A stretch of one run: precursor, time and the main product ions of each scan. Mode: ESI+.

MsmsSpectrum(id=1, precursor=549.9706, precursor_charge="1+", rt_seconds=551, masses=np.array([97.9170,115.0837,136.0614,334.7213,358.0865,392.8122,395.0965,404.9351,405.3924,445.5226,464.2013,476.8726,506.3251,506.7820,508.2768,513.9534,516.1649,525.7578,525.7869,529.3364,531.9628,532.1919]), heights=np.array([35,78,100,7,36,30,9,42,47,12,35,25,6,19,14,14,37,16,6,15,43,11]))

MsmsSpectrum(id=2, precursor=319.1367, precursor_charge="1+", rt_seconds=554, masses=np.array([81.0777,84.0412,93.0676,122.0983,135.1544,145.0170,149.9371,167.8889,184.9076,187.0561,188.0682,192.9350,197.8995,199.0775,206.9591,209.0480,239.0579,242.9151,277.2018,303.1429,303.8064,319.1343]), heights=np.array([17,6,16,7,6,65,9,8,11,38,22,8,67,29,23,27,58,15,6,100,10,90]))

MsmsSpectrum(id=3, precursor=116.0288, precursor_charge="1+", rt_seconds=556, masses=np.array([72.0823,72.9846,73.0057,75.0027,88.9063,95.0505]), heights=np.array([70,40,5,100,49,34]))

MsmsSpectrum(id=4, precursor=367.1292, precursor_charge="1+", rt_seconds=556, masses=np.array([100.9902,104.0695,124.9909,131.0856,145.0164,146.0192,166.8708,183.0302,189.0426,190.0593,193.0450,225.1186,233.0712,267.0753,277.0953,278.0966,319.6647,321.1215,321.1986,322.1235,322.1485,326.0006]), heights=np.array([18,23,9,30,78,65,29,13,68,11,17,28,31,12,37,20,6,100,4,30,13,3]))

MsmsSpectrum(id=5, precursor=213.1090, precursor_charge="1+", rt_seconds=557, masses=np.array([69.0312,74.0224,84.9636,84.9933,85.0118,106.0765,106.1309,122.9499,129.9926,130.0387,138.9612,138.9871,140.9130,156.9530,171.2036,197.8760]), heights=np.array([20,84,71,6,5,85,5,41,61,3,50,10,100,26,6,13]))

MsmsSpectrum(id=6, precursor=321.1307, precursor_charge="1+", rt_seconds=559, masses=np.array([62.0587,64.9347,84.9594,99.0439,99.0580,112.9920,145.0160,145.0491,189.0425,190.0469,190.0743,233.0668,235.0762,260.1116,268.9618,277.0964,277.1716,289.0663,303.1404,303.8671,304.1639,321.1266]), heights=np.array([30,16,19,23,38,37,100,8,26,27,4,78,24,18,22,45,6,7,19,9,7,66]))

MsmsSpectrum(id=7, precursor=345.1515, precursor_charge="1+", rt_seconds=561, masses=np.array([72.0796,84.9579,97.0272,97.0390,136.0601,136.1090,185.0793,185.1122,185.1622,191.1082,191.1422,229.8611,229.9034,243.0387,250.0850,250.1331,274.3235,282.8780,301.2534,301.2783,345.1502]), heights=np.array([38,23,9,3,100,2,13,26,2,33,3,33,4,24,30,6,41,4,11,4,99]))

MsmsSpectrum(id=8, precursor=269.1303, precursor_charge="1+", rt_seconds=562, masses=np.array([71.0544,76.0194,76.0438,81.0673,83.8894,84.0275,84.9605,84.9997,97.9335,102.0881,112.8953,120.0793,121.1010,121.1391,147.8692,174.9453,175.9120,184.8718,186.0985,232.9465,232.9977,253.1192]), heights=np.array([6,49,5,45,7,42,100,5,11,20,22,21,21,3,8,6,3,20,17,33,2,25]))

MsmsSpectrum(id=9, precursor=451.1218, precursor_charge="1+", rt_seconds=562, masses=np.array([106.9464,136.0738,136.1304,152.0824,183.1011,184.1652,270.3170,331.1664,334.3724,341.3702,351.9053,363.0949,364.1329,371.1630,373.4378,383.8734,386.1022,395.1476,405.0695,405.1094,417.1660,451.1180]), heights=np.array([11,59,6,10,9,24,41,22,24,12,64,8,23,14,43,13,7,10,24,5,14,100]))

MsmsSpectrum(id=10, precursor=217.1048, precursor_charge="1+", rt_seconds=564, masses=np.array([61.0391,85.0631,85.0993,86.9548,94.9427,99.0431,100.9870,109.0323,111.0417,118.9217,124.9916,125.0414,132.9040,132.9641,136.9257,136.9575,140.9144,141.0920,165.0903,174.9183,199.9962,217.1056]), heights=np.array([37,45,5,33,49,100,8,16,33,29,71,4,76,5,51,4,34,14,41,46,22,24]))

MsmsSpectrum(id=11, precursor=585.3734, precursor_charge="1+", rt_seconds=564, masses=np.array([70.0653,80.9459,102.0902,102.1336,123.1146,137.0562,137.0905,153.0626,185.0595,192.0083,202.1094,404.0709,446.0724,467.3383,485.3558,494.7443,523.4337,523.4614,527.6489,567.8998,569.6046,585.3734]), heights=np.array([17,3,19,2,4,11,1,11,18,3,11,15,3,7,3,6,2,2,7,6,12,100]))

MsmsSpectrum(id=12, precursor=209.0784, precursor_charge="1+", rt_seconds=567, masses=np.array([64.0151,64.0485,70.0641,80.0494,81.9483,81.9666,84.9603,96.9368,96.9757,96.9928,97.9494,117.0652,124.1100,126.9448,138.9642,143.9176,151.0034,170.9041]), heights=np.array([37,2,29,24,30,6,43,53,4,2,15,5,26,28,100,3,19,26]))

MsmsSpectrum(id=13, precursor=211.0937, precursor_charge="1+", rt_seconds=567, masses=np.array([69.0311,84.9591,85.0117,122.8298,128.9861,136.9276,137.8682,138.9593,140.9991,151.8642,152.9776,153.0080,174.8794,181.0027,181.0292]), heights=np.array([39,100,3,11,53,29,25,56,4,24,51,5,66,42,5]))

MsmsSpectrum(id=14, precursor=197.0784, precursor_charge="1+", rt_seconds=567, masses=np.array([71.0289,91.0429,96.9620,120.9550,120.9764,126.9828,138.9637,152.1056,153.0904,153.1350]), heights=np.array([16,14,22,29,6,39,13,61,100,8]))

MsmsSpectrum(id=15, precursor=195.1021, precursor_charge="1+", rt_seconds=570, masses=np.array([70.9792,71.0045,71.0271,84.9598,85.0730,89.0614,89.1123,100.9490,111.0119,152.0704]), heights=np.array([56,7,3,3,34,100,5,28,49,38]))

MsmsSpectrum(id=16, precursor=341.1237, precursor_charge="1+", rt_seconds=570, masses=np.array([69.0319,93.0686,129.1003,129.1239,136.0603,136.1259,152.0371,158.0894,171.1242,171.1822,195.0072,195.0464,202.1074,202.1551,220.0592,220.1190,222.1173,229.8473,256.2667,265.1420,269.9381,274.9305]), heights=np.array([75,52,16,4,94,4,55,72,100,2,59,5,50,7,61,2,55,8,8,12,56,20]))

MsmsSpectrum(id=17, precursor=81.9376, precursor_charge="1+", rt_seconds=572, masses=np.array([65.6082,76.4860,78.9432,81.9360]), heights=np.array([37,71,22,100]))

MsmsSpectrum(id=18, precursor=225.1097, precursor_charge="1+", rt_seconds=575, masses=np.array([67.0368,81.0707,144.1572,150.1566,157.0415,157.0713,166.9886,168.1356,180.8985,183.0484,194.9559,195.0263,225.1102]), heights=np.array([7,100,4,16,55,8,7,68,15,14,69,3,38]))

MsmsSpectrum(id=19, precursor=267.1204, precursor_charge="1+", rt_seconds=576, masses=np.array([80.9481,81.1102,86.0599,86.0851,97.9705,100.0571,102.0537,125.0949,157.8691,161.0255,164.9627,195.0172,197.9257,202.9573,210.1184,210.9982,212.8697,225.0886,239.8535,241.2335,249.1058,267.1178]), heights=np.array([16,5,73,9,11,100,68,27,24,42,5,60,48,48,7,28,74,26,21,9,25,21]))

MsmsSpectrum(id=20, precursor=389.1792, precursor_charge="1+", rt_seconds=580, masses=np.array([71.0673,116.1061,154.1237,173.0770,201.0828,215.0025,224.1597,244.1821,261.0378,274.1048,283.0318,285.1369,289.9315,300.8344,307.9712,308.8859,313.2512,315.2643,345.9272,346.7924,352.8165,389.1792]), heights=np.array([4,4,4,6,4,3,6,1,3,2,3,2,3,4,4,10,12,1,3,4,2,100]))

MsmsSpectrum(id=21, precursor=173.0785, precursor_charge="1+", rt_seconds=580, masses=np.array([72.9379,90.9030,90.9233,91.0827,91.9015,92.8988,96.9629,97.9687,100.9321,100.9610,100.9836,118.0049,118.0312,118.0539,128.0061,163.9129]), heights=np.array([53,33,4,7,29,13,40,100,95,7,4,75,11,5,40,12]))

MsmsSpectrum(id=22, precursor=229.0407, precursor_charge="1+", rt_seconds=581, masses=np.array([81.0681,81.0933,84.9605,84.9988,129.1295,131.0805,132.9874,155.9655,156.0119,156.0382,156.8868,171.0514,174.0914,179.9911,184.0654,186.1488,186.2058,200.8923,211.0920,212.9431]), heights=np.array([38,3,100,5,8,14,13,61,5,3,3,14,42,10,5,40,3,11,32,46]))

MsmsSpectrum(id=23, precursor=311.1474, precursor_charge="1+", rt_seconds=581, masses=np.array([80.0658,84.9586,99.9668,110.8908,110.9035,120.0429,131.0697,134.0493,134.0636,167.0565,186.9000,186.9362,187.9955,189.9120,189.9410,220.2481,222.9169,223.0928,251.1165,253.0944,255.1639,311.1453]), heights=np.array([16,53,100,31,14,8,36,15,16,71,76,8,28,56,6,16,56,50,10,42,15,61]))

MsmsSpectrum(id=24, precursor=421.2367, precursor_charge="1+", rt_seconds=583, masses=np.array([88.0414,90.0166,99.0431,101.0582,110.0959,136.0605,139.1297,198.1518,224.1631,245.0966,254.0779,258.1539,293.0313,343.2579,343.8620,344.2660,346.1829,349.8730,368.8630,384.9605,385.9546,421.2305]), heights=np.array([30,29,74,36,39,27,62,23,85,27,23,79,34,100,32,37,35,77,25,47,37,35]))

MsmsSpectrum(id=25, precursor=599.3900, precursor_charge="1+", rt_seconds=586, masses=np.array([118.0847,160.0682,216.1232,244.9274,298.2026,336.0409,337.1487,385.2759,386.2712,386.9008,401.1523,401.1916,406.4489,441.0382,448.8984,483.9093,516.8813,519.4299,519.6516,546.7380,586.2405,599.3878]), heights=np.array([13,12,11,7,21,6,5,13,7,15,22,4,5,3,10,17,13,19,20,6,8,100]))

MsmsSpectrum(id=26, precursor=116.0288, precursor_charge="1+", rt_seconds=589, masses=np.array([63.7923,69.5175,70.3321,76.9271,76.9489,86.0175,87.3305]), heights=np.array([13,15,4,39,4,100,5]))

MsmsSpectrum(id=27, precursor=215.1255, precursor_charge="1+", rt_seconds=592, masses=np.array([81.0710,81.0994,86.9900,125.9861,126.0281,128.9788,129.0216,129.0369,153.0644,153.1153,158.0590,173.0793,173.1176,185.9899,200.1654,200.2424,208.0131]), heights=np.array([18,3,59,53,2,62,6,4,62,3,34,33,3,7,100,5,27]))

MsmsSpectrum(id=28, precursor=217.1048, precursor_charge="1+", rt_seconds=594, masses=np.array([63.0253,63.0390,86.0585,113.0445,113.0693,113.0852,115.0041,115.0526,124.0744,124.1243,136.9292,153.8080,159.0939,159.1277,177.9697,178.9052,198.9285,198.9691,201.1377,201.2179,213.1137,217.1012]), heights=np.array([14,5,58,52,6,3,45,4,65,4,57,7,70,8,61,15,100,6,87,5,8,39]))

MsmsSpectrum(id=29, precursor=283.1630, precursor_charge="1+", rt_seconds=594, masses=np.array([60.0433,60.0803,71.0835,89.0595,89.1050,95.0483,95.0830,111.9393,133.0805,151.0709,151.1175,151.1318,177.1086,220.8802,222.2352,222.8548,252.7592,258.0051,266.1006,266.1377,274.1617,274.2502]), heights=np.array([91,5,78,100,16,65,3,5,41,75,4,4,80,47,10,39,9,22,40,6,65,4]))

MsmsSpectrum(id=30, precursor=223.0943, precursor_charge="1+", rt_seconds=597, masses=np.array([93.9747,94.9724,96.9590,96.9860,97.0905,97.9448,138.9693,141.9356,144.0987,145.0458,145.0861,146.8096,149.0220,149.0707,149.0893,151.1318,179.0544,205.9548]), heights=np.array([79,60,72,8,4,54,40,18,20,83,5,6,100,5,4,8,2,8]))

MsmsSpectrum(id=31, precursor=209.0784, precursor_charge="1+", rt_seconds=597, masses=np.array([96.0444,96.0853,103.8708,104.9571,104.9688,109.9803,112.9284,128.1086,128.1389,131.0873,182.9365]), heights=np.array([66,3,34,38,20,22,14,100,8,61,90]))

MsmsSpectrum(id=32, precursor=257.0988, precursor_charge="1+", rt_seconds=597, masses=np.array([70.0634,70.0872,85.0274,85.0662,91.0537,97.0417,97.0639,104.1052,129.8375,144.1864,153.0880,171.1118,178.1002,184.0979,187.0897,187.1132,198.9291,211.8989,220.1241,225.1041,226.9563,231.1323]), heights=np.array([34,4,100,6,38,12,62,16,20,8,44,54,4,29,19,5,27,30,11,15,7,21]))

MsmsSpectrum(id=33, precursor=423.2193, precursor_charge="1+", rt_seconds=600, masses=np.array([94.0621,104.0512,150.8629,160.0963,162.0215,204.9826,205.0109,209.2566,216.7460,220.9388,257.0803,273.8220,275.0880,278.8090,278.8641,296.1594,329.0273,338.9146,338.9562,346.1762,382.1075,423.2177]), heights=np.array([9,13,2,20,19,20,4,2,2,18,8,11,29,14,1,10,7,13,2,13,5,100]))

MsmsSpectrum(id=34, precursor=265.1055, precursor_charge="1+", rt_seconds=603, masses=np.array([62.0585,73.0276,73.0598,129.9855,138.0902,163.1116,190.0859,192.1028,192.1623,193.0000,205.1183,205.1579,207.8434,209.0765,209.1411,210.0530,210.0780,249.8815,265.1018]), heights=np.array([15,25,1,21,20,27,28,39,2,27,23,2,8,100,4,3,4,15,7]))

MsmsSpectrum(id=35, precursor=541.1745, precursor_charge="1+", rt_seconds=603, masses=np.array([105.1349,175.8250,205.0988,236.8319,248.0782,255.1311,285.0153,328.7068,384.1403,384.1941,411.0804,428.0895,429.0885,452.8870,452.9175,468.2340,474.0993,484.1354,494.8593,495.2049,497.0396,541.1744]), heights=np.array([5,3,14,4,6,27,9,4,34,4,4,38,21,12,5,7,11,10,11,8,7,100]))

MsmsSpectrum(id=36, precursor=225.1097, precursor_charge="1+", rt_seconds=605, masses=np.array([81.0684,82.0646,84.0489,84.9587,85.1047,140.8596,140.9151,140.9469,140.9835,141.9382,141.9566,141.9800,154.1669,156.8905,157.0263,190.8770,216.1208,225.1080]), heights=np.array([97,40,12,42,9,16,100,9,4,36,15,7,21,95,9,3,19,32]))

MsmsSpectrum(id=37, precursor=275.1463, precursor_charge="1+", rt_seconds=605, masses=np.array([68.9633,88.0764,101.0207,112.9879,128.9826,129.0197,132.1032,132.1174,161.0189,173.0450,175.0915,186.8530,194.8560,203.1276,215.0248,229.0746,230.1741,231.0074,231.0893,258.1133,273.0337,275.1458]), heights=np.array([37,100,49,34,34,38,20,8,46,31,3,29,28,37,26,21,49,7,26,9,8,95]))

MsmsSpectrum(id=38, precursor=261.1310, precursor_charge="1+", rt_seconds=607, masses=np.array([62.9816,63.0276,73.0641,82.9581,120.1341,123.1168,123.1634,132.9853,133.0074,133.9803,134.0157,158.0806,164.9201,164.9716,172.8752,200.1646,203.0540,261.1294]), heights=np.array([37,1,6,15,2,31,2,9,1,17,1,8,14,1,2,9,2,100]))

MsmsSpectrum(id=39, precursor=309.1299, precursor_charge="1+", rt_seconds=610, masses=np.array([83.0843,123.1161,127.1096,135.0035,175.1095,175.1331,176.0683,193.8649,195.0605,208.0713,209.1657,231.0718,244.9043,250.2616,251.9022,253.0974,253.1133,291.1154,292.1208,294.0822,302.2983,309.1276]), heights=np.array([33,29,15,34,25,36,23,58,41,32,24,30,29,14,18,30,14,27,24,15,10,100]))

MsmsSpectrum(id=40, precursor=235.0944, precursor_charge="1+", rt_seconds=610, masses=np.array([72.9360,84.9576,84.9795,99.9653,115.8675,118.0471,118.0948,118.1216,129.8998,149.9140,162.9046,178.9985,179.0128,189.0399,189.0666]), heights=np.array([100,50,7,2,8,81,3,2,19,41,54,30,12,36,5]))

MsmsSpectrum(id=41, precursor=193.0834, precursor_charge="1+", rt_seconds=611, masses=np.array([62.0581,62.0761,67.9443,84.9583,85.0802,105.0582,108.0506,113.9401,124.9639,124.9883,135.0926,152.9023,175.9186,175.9767]), heights=np.array([80,11,96,66,17,15,66,47,41,3,69,100,76,4]))

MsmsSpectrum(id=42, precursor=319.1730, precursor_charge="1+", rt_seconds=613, masses=np.array([84.9451,115.0498,119.0594,145.0157,164.0538,177.0615,179.0928,181.0884,185.9785,189.2086,190.0785,202.1072,212.8505,219.0971,261.0660,265.8776,265.8913,275.1753,283.2986,301.1216,302.1794,319.1729]), heights=np.array([13,6,20,14,14,19,7,9,14,4,12,4,3,10,6,4,2,17,19,11,5,100]))

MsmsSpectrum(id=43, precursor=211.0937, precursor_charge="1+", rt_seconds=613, masses=np.array([73.9444,73.9792,74.9293,81.0680,92.0612,100.9316,101.0362,101.9395,102.0909,107.0836,109.0664,109.0939,110.0678,110.0945,113.0574,123.0411,124.9639,125.0024,125.0296,134.0514,152.9860,153.0224]), heights=np.array([39,3,76,8,58,59,6,30,62,14,55,7,28,3,9,100,79,9,6,48,52,5]))

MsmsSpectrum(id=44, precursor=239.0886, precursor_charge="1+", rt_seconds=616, masses=np.array([99.9340,104.0952,108.9621,112.9532,113.9601,125.0197,126.0510,134.0938,156.9918,167.0673,167.1701,168.0622,172.8616,172.9069,173.0091,173.0537,181.9058,193.0791,194.1111,207.0956,221.1111,239.0849]), heights=np.array([5,72,44,31,53,73,57,29,43,5,23,22,61,8,100,5,10,13,8,98,35,67]))

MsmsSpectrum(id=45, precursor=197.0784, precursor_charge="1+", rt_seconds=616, masses=np.array([66.9855,84.9588,96.9604,96.9806,101.8887,112.9897,113.0581,124.8937,134.1209,139.8859]), heights=np.array([31,11,100,8,4,10,42,33,3,25]))

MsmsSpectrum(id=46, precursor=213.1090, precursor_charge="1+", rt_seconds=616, masses=np.array([84.9596,85.0112,98.9740,99.0013,102.9692,105.0285,105.0830,114.9641,115.0058,138.9598,164.9257,197.0030,207.7597,209.2064]), heights=np.array([100,6,44,4,23,46,2,52,3,16,6,19,9,5]))

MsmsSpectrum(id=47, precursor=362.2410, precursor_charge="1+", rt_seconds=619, masses=np.array([80.9476,84.0801,102.0904,145.0520,145.0653,195.1003,201.1685,203.0558,226.1472,241.2017,244.7914,245.0746,281.0831,281.1748,289.8592,303.7744,308.3531,308.9541,324.2119,324.2456,324.7895,362.2407]), heights=np.array([5,9,11,7,3,6,2,10,2,3,3,5,3,4,2,2,1,13,4,1,1,100]))

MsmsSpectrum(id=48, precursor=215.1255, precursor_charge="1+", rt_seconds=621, masses=np.array([84.9597,84.9829,99.1116,129.0254,140.9139,154.9377,155.0268,161.1039,163.8677,165.9876,169.0517,199.0838,208.9225,215.1259]), heights=np.array([11,1,1,1,1,6,3,3,1,5,3,6,1,100]))

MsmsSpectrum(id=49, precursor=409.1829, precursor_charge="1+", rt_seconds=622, masses=np.array([84.0758,95.0462,109.9456,123.8432,139.0656,189.0462,216.1218,239.1113,259.0818,262.1018,264.1557,284.6858,295.1609,327.7840,346.9100,351.3390,365.1461,365.3547,391.1933,392.1986,394.8827,409.1834]), heights=np.array([6,2,3,3,1,13,6,8,4,2,3,15,2,2,3,2,6,2,2,4,3,100]))

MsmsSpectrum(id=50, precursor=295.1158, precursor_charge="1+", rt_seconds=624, masses=np.array([84.0432,89.0571,95.0603,102.0912,102.1090,159.9754,166.0562,175.0947,205.0712,207.0999,208.0979,218.9505,232.0521,233.1114,233.9832,237.9929,249.1070,255.0517,257.0767,258.8666,265.0992,295.1127]), heights=np.array([28,12,51,47,11,16,24,31,46,76,60,16,45,10,19,73,13,39,22,30,26,100]))

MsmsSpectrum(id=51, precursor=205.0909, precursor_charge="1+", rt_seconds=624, masses=np.array([60.0426,100.9856,104.9387,117.0380,117.0581,124.9919,139.0486,139.0938,139.1309,141.0466,141.0786,142.9201,145.0170,145.9167,150.9149,157.9410,161.0629,171.1048,172.0881,183.0725,183.1841,189.0428]), heights=np.array([15,34,78,100,20,58,85,7,7,53,5,12,37,17,63,41,51,5,25,49,6,41]))

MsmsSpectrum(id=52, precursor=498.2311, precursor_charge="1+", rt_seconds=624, masses=np.array([90.9758,158.9603,159.2015,189.0486,226.9501,320.1200,344.8191,348.9277,350.8944,363.8986,385.2523,393.7604,395.9198,408.0706,411.1603,412.1664,412.4129,413.1609,416.7506,421.7193,455.1810,498.2299]), heights=np.array([9,11,10,3,13,5,8,8,3,9,9,13,4,5,42,16,3,3,5,7,5,100]))

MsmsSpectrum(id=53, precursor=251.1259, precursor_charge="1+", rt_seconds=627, masses=np.array([93.0701,103.0554,103.0848,124.1094,125.0434,125.0821,141.9128,141.9711,172.0649,180.2014,181.9426,181.9992,193.0833,199.9623,205.9724,206.0137,216.1360,216.1676,235.2517,249.2587,251.1254]), heights=np.array([44,79,7,9,45,2,40,3,25,2,65,3,38,8,36,3,38,5,16,2,100]))

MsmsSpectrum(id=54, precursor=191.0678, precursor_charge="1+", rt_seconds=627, masses=np.array([64.9342,72.9357,99.0439,100.9914,101.0491,110.0462,116.9430,124.0240,124.0745,134.8896,175.9170,175.9686,175.9904]), heights=np.array([36,27,59,100,4,40,56,61,3,52,96,4,4]))

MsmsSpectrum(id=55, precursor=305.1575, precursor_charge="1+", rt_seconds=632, masses=np.array([84.9591,84.9844,88.0381,91.0900,116.0681,116.1041,122.9377,145.0141,145.8917,145.9169,159.0643,168.8651,206.0769,218.1783,222.9676,223.0277,260.2223,284.0542,305.1572]), heights=np.array([9,1,7,1,20,10,1,1,3,1,9,5,6,2,16,8,8,2,100]))

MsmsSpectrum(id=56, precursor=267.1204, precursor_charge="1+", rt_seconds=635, masses=np.array([62.0592,125.0228,125.0685,127.0076,127.0376,148.0603,153.0223,153.0892,153.8690,163.2025,179.2040,200.1274,202.1050,223.0966,228.9586,250.1329]), heights=np.array([71,89,8,100,8,34,96,85,9,12,23,57,43,57,18,50]))

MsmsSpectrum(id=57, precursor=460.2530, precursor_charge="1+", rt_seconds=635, masses=np.array([176.0893,179.0468,182.9806,203.0554,207.0563,210.1892,216.0126,216.1223,217.1253,246.1318,260.1602,272.1509,307.0593,311.0074,350.7657,380.4324,393.2043,395.0278,420.2337,431.1662,454.7343,460.2481]), heights=np.array([21,34,18,23,38,16,29,100,36,49,17,98,28,32,18,55,13,25,26,18,19,72]))

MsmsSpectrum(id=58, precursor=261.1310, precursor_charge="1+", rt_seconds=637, masses=np.array([68.0231,84.9613,96.0802,102.1265,109.8724,109.9112,128.0719,128.1059,136.9291,171.0009,231.8620,244.9677,261.1315]), heights=np.array([5,7,8,3,14,1,8,1,5,4,6,5,100]))

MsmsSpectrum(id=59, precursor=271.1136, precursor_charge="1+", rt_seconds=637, masses=np.array([84.9599,110.1035,115.0082,156.8874,156.9304,158.0030,159.1984,167.1045,170.9227,170.9782,171.0072,188.9234,188.9649,199.7617,239.1234,261.2529,268.3186]), heights=np.array([100,40,30,48,3,5,4,30,58,4,2,65,6,16,23,7,8]))

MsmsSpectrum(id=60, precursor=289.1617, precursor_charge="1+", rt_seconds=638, masses=np.array([84.0813,85.0642,122.0584,123.1148,123.1577,131.8785,157.8951,163.0920,182.1045,186.0396,188.0395,191.9904,192.0276,197.9360,201.1461,204.8340,217.9798,231.1591,235.2729,245.1461,260.1433,289.1609]), heights=np.array([100,49,41,81,4,25,15,31,35,38,65,31,4,22,26,40,16,15,7,25,20,90]))

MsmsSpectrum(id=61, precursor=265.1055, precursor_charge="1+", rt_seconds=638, masses=np.array([67.0030,92.9467,92.9751,156.8866,156.9391,177.0863,177.9852,179.0137,184.8449,184.8847,195.0963,203.7732,205.1117,205.1379,205.1994,206.9475,206.9883,207.0283,219.0291]), heights=np.array([10,100,7,41,4,45,6,65,39,49,5,20,40,97,3,99,10,5,56]))

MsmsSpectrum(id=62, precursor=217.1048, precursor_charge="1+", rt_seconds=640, masses=np.array([70.0643,73.0637,76.0186,85.0486,91.0528,101.0593,108.9970,119.0270,119.0384,124.8955,124.9467,128.9991,129.0905,136.9306,137.1686,139.0730,143.0553,153.9203,173.0772,181.0480,181.0633,217.1045]), heights=np.array([32,42,10,65,65,31,60,11,5,97,6,38,98,43,7,46,17,17,35,15,6,100]))

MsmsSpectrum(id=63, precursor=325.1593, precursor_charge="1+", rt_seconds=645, masses=np.array([84.9569,89.9148,97.0245,195.0964,195.1352,216.1220,228.1200,228.1706,232.7556,232.8680,232.9308,239.1210,247.1778,254.8672,254.9205,268.0959,281.0566,281.1038,293.1504,325.1579]), heights=np.array([34,7,15,51,4,33,71,7,9,50,2,32,45,42,4,45,48,3,25,100]))

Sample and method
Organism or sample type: Homo sapiens
Mass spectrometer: 6540 Q-TOF LC/MS
Study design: Human MAIT cells from healthy donors were stimulated for 16 h with cytokines (IL-12/IL-18), anti-CD3/CD28 antibodies or both, and compared with unstimulated cells. The study asks how TCR-dependent and TCR-independent stimulation change the intracellular metabolome.
This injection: treatment: unstimulated control; time: 16 h; material: MAIT cells (CD161+ TCR Va7.2+), intracellular extract
Data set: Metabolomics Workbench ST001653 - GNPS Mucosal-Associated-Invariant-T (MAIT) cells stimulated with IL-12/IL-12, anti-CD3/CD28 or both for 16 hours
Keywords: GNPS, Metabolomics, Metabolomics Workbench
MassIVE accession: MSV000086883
